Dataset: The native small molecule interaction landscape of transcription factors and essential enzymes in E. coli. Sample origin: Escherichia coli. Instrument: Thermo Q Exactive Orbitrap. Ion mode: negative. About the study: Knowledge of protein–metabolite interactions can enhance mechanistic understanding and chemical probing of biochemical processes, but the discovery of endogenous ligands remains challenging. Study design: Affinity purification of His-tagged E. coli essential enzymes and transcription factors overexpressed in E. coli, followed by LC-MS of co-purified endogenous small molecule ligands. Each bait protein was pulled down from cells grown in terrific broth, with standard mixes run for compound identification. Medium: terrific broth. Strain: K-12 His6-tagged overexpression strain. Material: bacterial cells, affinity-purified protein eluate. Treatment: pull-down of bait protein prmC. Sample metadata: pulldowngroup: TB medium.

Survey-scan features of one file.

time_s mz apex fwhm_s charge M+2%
440 323.169 9.7e4 7 - -
440 651.350 5.5e4 6 - -
440 371.207 3.5e4 12 - -
441 467.373 6.2e4 11 - -
441 695.376 4.9e4 8 - -
441 739.402 4.4e4 8 - -
441 339.144 3.1e4 10 - -
442 411.093 5.7e4 6 - -
442 169.016 4.9e4 54 - -
442 285.207 3.6e4 65 - -
442 110.023 2.9e4 10 - -
444 585.364 1.1e5 6 - -
444 162.055 4.0e4 377 - -
444 201.131 3.6e4 12 - -
444 353.160 3.4e4 12 - -
445 315.057 4.2e4 18 - -
445 385.223 4.0e4 30 - -
446 411.347 5.5e4 7 - -
446 183.138 5.3e4 64 - -
446 355.176 4.8e4 49 - -
446 169.122 4.7e4 20 - -
446 119.024 3.7e4 95 - -
447 149.096 6.7e4 13 - -
447 243.018 5.8e4 28 - -
447 241.976 5.0e4 8 - -
447 135.080 4.9e4 49 - -
447 297.098 4.1e4 16 - -
447 170.995 3.8e4 7 - -
447 174.954 3.8e4 23 - -
447 136.990 3.7e4 12 - -
447 191.055 3.6e4 10 - -
447 158.045 3.1e4 8 - -
448 212.834 8.5e4 80 - -
448 244.119 5.6e4 58 - -
448 189.131 5.2e4 26 - -
448 284.974 4.7e4 51 - -
448 193.086 4.5e4 80 - -
448 171.084 4.3e4 70 - -
448 231.050 4.0e4 8 - -
448 373.045 3.9e4 25 - -
448 403.197 3.7e4 33 - -
448 285.171 3.0e4 7 - -
449 337.184 6.4e4 9 - -
449 441.262 4.0e4 8 - -
449 387.165 3.4e4 12 - -
449 271.191 3.3e4 11 - -
451 223.133 7.0e4 63 - -
451 194.045 4.4e4 65 - -
451 182.081 3.9e4 98 - -
451 181.086 3.7e4 251 - -
451 149.951 3.2e4 8 - -
452 311.974 7.0e4 33 - -
452 365.176 6.4e4 5 - -
452 499.149 5.7e4 7 - -
452 733.454 5.7e4 6 - -
453 731.477 1.3e5 8 1 -
453 409.166 9.9e4 7 - -
453 708.454 7.7e4 6 - -
453 673.357 6.8e4 5 - -
453 468.243 6.8e4 8 - -
453 123.007 3.8e4 8 - -
453 339.181 3.6e4 39 - -
455 219.102 8.4e4 6 - -
455 164.060 6.9e4 13 - -
455 297.279 6.1e4 10 - -
455 451.379 5.8e4 6 - -
455 181.035 5.4e4 8 - -
455 283.191 5.0e4 12 - -
459 119.034 3.8e4 5 - -
460 439.379 1.3e5 7 - -
460 470.261 1.1e5 21 1 -
461 401.327 3.6e4 8 - -
464 509.420 5.5e4 12 - -
464 179.070 4.0e4 6 - -
464 166.992 3.1e4 8 - -
466 207.087 9.7e4 7 - -
466 435.260 7.8e4 32 - -
466 405.213 5.5e4 71 - -
466 397.186 4.8e4 33 - -
466 417.212 4.8e4 6 - -
466 223.797 4.2e4 14 - -
467 230.945 7.1e4 39 - -
467 498.256 6.1e4 17 - -
467 305.124 6.1e4 56 - -
467 247.173 5.2e4 24 - -
467 363.202 5.0e4 15 - -
467 197.117 4.7e4 132 - -
467 391.250 4.3e4 11 - -
467 138.018 3.9e4 27 - -
469 364.270 1.3e5 13 - -
469 335.171 1.3e5 62 - -
469 132.899 1.2e5 91 - -
469 317.037 8.6e4 29 - -
469 132.866 8.3e4 33 - -
469 243.051 7.9e4 38 - -
469 475.178 7.8e4 14 - -
469 375.024 7.2e4 45 - -
469 219.087 6.9e4 163 - -
469 399.202 6.8e4 50 - -
469 202.071 6.5e4 98 - -
469 551.176 6.0e4 24 - -
469 110.974 5.9e4 17 - -
469 343.230 5.9e4 30 - -
469 149.955 5.8e4 101 - -
469 341.123 5.7e4 8 - -
469 261.098 5.4e4 39 - -
469 431.228 5.3e4 72 - -
469 171.084 5.1e4 41 - -
469 289.092 5.1e4 12 - -
469 170.118 5.0e4 48 - -
469 391.197 4.7e4 13 - -
469 177.091 4.7e4 91 - -
469 359.134 4.5e4 11 - -
469 281.102 4.4e4 13 - -
469 247.118 4.1e4 9 - -
469 375.166 4.0e4 17 - -
470 349.186 7.8e4 48 - -
470 247.082 7.7e4 42 - -
470 200.055 7.5e4 111 - -
470 210.076 6.2e4 62 - -
470 407.229 5.9e4 43 - -
470 196.061 5.8e4 39 - -
470 170.045 5.7e4 104 - -
470 325.129 5.0e4 27 - -
470 399.238 4.8e4 7 - -
470 172.060 4.8e4 93 - -
470 449.043 4.6e4 11 - -
471 301.092 6.0e4 61 - -
471 385.223 4.9e4 17 - -
471 194.988 4.0e4 13 - -
471 212.092 3.9e4 14 - -
472 240.058 1.3e5 10 - -
472 166.039 1.3e5 8 - -
472 241.056 8.9e4 8 - -
472 345.246 8.1e4 45 - -
472 224.027 7.8e4 21 - -
472 247.009 7.7e4 49 - -
472 293.124 6.4e4 35 - -
472 182.045 5.8e4 36 - -
472 225.025 5.4e4 12 - -
472 232.090 4.8e4 18 - -
472 162.055 4.3e4 24 - -
472 158.045 4.0e4 26 - -
473 115.919 8.7e4 111 - -
473 167.037 6.5e4 5 - -
473 261.189 5.4e4 30 - -
473 226.072 4.9e4 96 - -
473 193.086 4.6e4 17 - -
473 227.055 4.0e4 25 - -
474 244.997 7.5e4 38 - -
474 130.086 3.9e4 11 - -
476 170.995 4.7e4 11 - -
478 163.112 1.1e5 12 - -
479 493.426 6.3e4 5 - -
482 341.269 5.2e4 8 - -
483 481.426 1.0e5 8 - -
483 125.899 9.3e4 13 - -
483 389.076 7.2e4 23 - -
483 295.118 5.4e4 31 - -
484 198.113 5.3e4 89 - -
485 165.018 1.1e5 354 - -
485 363.202 4.8e4 16 - -
485 245.139 4.4e4 10 - -
486 747.437 5.1e4 8 - -
486 167.034 4.5e4 10 - -
486 375.166 4.4e4 17 - -
486 211.060 4.1e4 16 - -
488 191.092 9.6e4 5 - -
488 158.081 4.0e4 10 - -
489 551.467 6.7e4 8 - -
489 391.198 5.2e4 11 - -
489 174.076 4.9e4 341 - -
489 449.043 4.1e4 8 - -
490 220.146 9.8e4 13 - -
490 135.080 4.2e4 10 - -
491 125.899 6.2e4 6 - -
491 215.128 5.9e4 26 - -
491 232.924 5.1e4 16 - -
492 241.180 4.3e4 9 - -
494 373.045 1.4e5 7 - -
494 125.096 5.7e4 69 - -
494 158.045 4.6e4 11 - -
494 447.206 4.4e4 10 - -
496 182.045 4.8e4 14 - -
496 417.286 4.6e4 8 - -
498 275.204 6.2e4 36 - -
498 383.171 5.5e4 14 - -
498 431.228 5.1e4 8 - -
500 793.568 6.4e4 7 - -
500 356.298 6.1e4 14 - -
500 179.070 5.9e4 33 - -
500 523.239 5.9e4 24 - -
501 883.534 1.1e5 5 - -
501 151.987 5.8e4 12 - -
502 523.473 1.1e5 7 - -
502 397.332 1.1e5 5 - -
502 359.207 6.9e4 47 - -
502 355.140 6.0e4 48 - -
502 172.141 6.0e4 14 - -
503 341.288 6.7e4 12 - -
503 285.170 6.2e4 34 - -
504 165.054 6.5e4 40 - -
504 372.293 5.9e4 9 - -
505 301.165 1.2e5 20 - -
505 125.899 9.1e4 15 - -
507 355.339 1.4e5 13 - -
507 357.319 1.4e5 40 - -
507 185.100 7.7e4 11 - -
508 401.254 1.1e5 35 - -
508 369.191 9.7e4 21 - -
508 341.251 7.9e4 28 - -
508 151.075 7.7e4 81 - -
508 389.181 7.7e4 34 - -
508 746.462 7.1e4 9 - -
509 265.263 1.0e5 30 - -
509 265.034 9.2e4 8 - -
509 339.181 6.8e4 28 - -
510 371.207 8.6e4 27 - -
510 325.165 7.3e4 38 - -
510 274.137 7.2e4 37 - -
511 200.055 7.7e4 9 - -
512 178.843 9.4e4 8 - -
514 170.995 1.1e5 30 - -
514 297.170 7.2e4 37 - -
515 327.236 1.4e5 45 - -
515 415.233 8.7e4 30 - -
516 135.893 1.2e5 22 - -
516 420.268 9.6e4 9 - -
516 433.298 9.1e4 12 - -
516 151.987 8.8e4 17 - -
517 525.218 1.3e5 36 - -
517 369.155 8.8e4 26 - -
517 244.997 7.1e4 10 - -
518 401.291 1.3e5 41 - -
518 303.236 1.2e5 35 - -
518 325.129 1.1e5 36 - -
518 161.912 1.1e5 22 - -
518 359.298 1.1e5 35 - -
518 168.018 9.6e4 38 - -
518 138.969 9.4e4 12 - -
518 593.277 8.6e4 6 - -
519 399.202 8.3e4 8 - -
521 229.144 1.1e5 24 - -
521 261.098 7.8e4 10 - -
522 421.281 1.3e5 37 - -
522 302.985 1.3e5 78 - -
522 477.288 1.3e5 38 - -
522 461.257 1.2e5 42 - -
522 482.284 1.2e5 5 - -
522 358.278 1.1e5 27 - -
522 275.149 1.1e5 48 - -
522 374.272 1.1e5 23 - -
522 173.956 1.1e5 19 - -
522 333.155 1.1e5 50 - -
522 261.134 9.8e4 88 - -
522 551.343 8.7e4 17 - -
522 325.257 8.3e4 32 - -
523 210.076 9.6e4 12 - -
523 172.097 8.8e4 34 - -
523 271.154 8.0e4 6 - -
523 450.274 7.6e4 10 - -
524 467.250 1.3e5 28 - -
524 503.226 1.1e5 9 - -
524 341.124 1.0e5 23 - -
524 383.280 8.5e4 14 - -
525 163.075 9.4e4 20 - -
526 227.165 1.3e5 50 - -
526 165.018 8.6e4 16 - -
527 155.001 1.3e5 71 - -
527 339.290 1.3e5 32 - -
527 333.273 1.2e5 31 - -
527 172.060 1.1e5 13 - -
527 185.100 1.1e5 9 - -
527 339.144 1.0e5 28 - -
527 389.181 9.9e4 12 - -
527 179.074 9.5e4 29 - -
527 439.246 9.2e4 15 - -
527 359.207 8.3e4 7 - -
529 130.991 1.1e5 35 - -
529 402.006 1.1e5 45 - -
529 216.087 9.4e4 15 - -
530 283.191 9.8e4 37 - -
530 246.106 9.5e4 20 - -
532 198.113 1.0e5 8 - -
532 244.118 9.4e4 29 - -
536 503.226 9.7e4 9 - -
536 178.993 8.8e4 32 - -
537 470.260 1.4e5 49 - -
537 641.572 1.3e5 31 - -
537 311.113 1.0e5 58 - -
537 341.124 8.5e4 10 - -
537 151.987 8.2e4 9 - -
538 451.035 1.2e5 16 - -
538 246.106 1.2e5 6 - -
538 613.289 1.1e5 21 - -
538 195.102 1.1e5 54 - -
538 231.050 1.1e5 8 - -
538 479.286 1.0e5 29 - -
538 753.545 1.0e5 7 - -
538 361.186 9.4e4 9 - -
539 180.065 9.9e4 10 - -
540 185.100 8.7e4 10 - -
543 369.155 1.2e5 25 - -
543 359.134 1.1e5 17 - -
545 267.124 1.2e5 65 - -
545 355.176 1.2e5 119 - -
545 325.165 1.0e5 10 - -
545 274.137 9.9e4 21 - -
545 174.076 9.5e4 35 - -
546 110.023 1.3e5 30 - -
546 287.150 1.3e5 82 - -
546 229.127 8.6e4 12 - -
547 203.055 1.3e5 60 - -
547 226.071 1.0e5 12 - -
548 198.113 1.1e5 23 - -
548 153.018 1.1e5 10 - -
548 243.018 8.8e4 10 - -
549 243.051 1.2e5 64 - -
549 154.013 1.0e5 15 - -
551 154.050 1.3e5 36 - -
551 529.267 1.2e5 43 - -
552 339.290 1.3e5 6 - -
552 240.058 1.1e5 7 - -
553 283.082 1.4e5 31 - -
553 246.106 1.3e5 9 - -
553 158.045 1.3e5 86 - -
553 361.186 1.2e5 16 - -
553 385.186 1.2e5 77 - -
553 247.118 1.2e5 34 - -
553 502.231 1.2e5 21 - -
553 201.040 1.2e5 30 - -
553 551.343 9.2e4 12 - -
553 118.013 9.0e4 13 - -
554 165.054 1.2e5 46 - -
554 196.024 1.0e5 12 - -
555 169.016 9.2e4 20 - -
556 199.133 1.2e5 512 - -
556 279.163 1.0e5 14 - -
558 503.226 1.2e5 20 - -
559 152.985 1.3e5 86 - -
560 375.202 1.4e5 106 - -
560 355.140 1.2e5 52 - -
560 271.155 1.2e5 13 - -
560 301.165 1.2e5 60 - -
560 214.024 1.2e5 10 - -
560 212.092 1.2e5 21 - -
560 274.137 1.2e5 14 - -
560 130.991 1.2e5 39 - -
560 179.070 1.1e5 19 - -
560 117.018 1.0e5 7 - -
561 138.018 1.2e5 61 - -
561 248.080 9.0e4 10 - -
565 212.056 1.2e5 36 - -
566 130.050 1.1e5 20 - -
567 401.181 1.2e5 44 - -
567 227.055 9.8e4 8 - -
567 287.077 9.4e4 12 - -
567 158.892 9.4e4 12 - -
568 139.937 1.4e5 51 - -
568 419.301 1.3e5 5 - -
568 511.276 1.2e5 13 - -
568 226.071 1.2e5 32 - -
568 361.150 1.2e5 20 - -
568 619.299 1.1e5 41 - -
569 389.182 1.2e5 21 - -
569 470.260 1.1e5 10 - -
569 563.343 9.9e4 7 - -
569 587.255 9.9e4 15 - -
569 154.013 9.3e4 22 - -
570 244.119 1.2e5 27 - -
570 118.013 9.7e4 10 - -
570 139.006 9.5e4 19 - -
571 220.082 8.8e4 34 - -
573 665.297 1.2e5 8 - -
573 127.002 1.1e5 5 - -
573 573.267 9.1e4 9 - -
574 136.039 1.2e5 69 - -
574 227.165 1.2e5 12 - -
574 274.137 1.1e5 10 - -
575 194.081 1.4e5 45 - -
577 369.241 1.1e5 8 - -
577 282.146 1.0e5 8 - -
577 174.076 8.6e4 12 - -
578 311.114 1.3e5 23 - -
578 535.348 1.2e5 24 - -
578 181.086 9.7e4 9 - -
578 341.124 9.0e4 13 - -
581 130.050 8.8e4 16 - -
582 367.358 1.4e5 8 - -
582 265.037 1.3e5 12 - -
582 521.314 1.1e5 12 - -
582 491.322 8.9e4 13 - -
583 747.437 7.8e4 7 - -
585 122.023 1.2e5 36 - -
586 214.024 1.1e5 20 - -
586 405.249 9.0e4 8 - -
588 271.013 1.1e5 15 - -
588 203.092 1.0e5 8 - -
588 361.150 9.6e4 7 - -
589 169.069 1.2e5 20 - -
589 112.998 1.1e5 8 - -
589 581.317 9.7e4 16 - -
589 203.055 9.1e4 8 - -
591 151.039 1.3e5 103 - -
593 433.244 1.2e5 16 - -
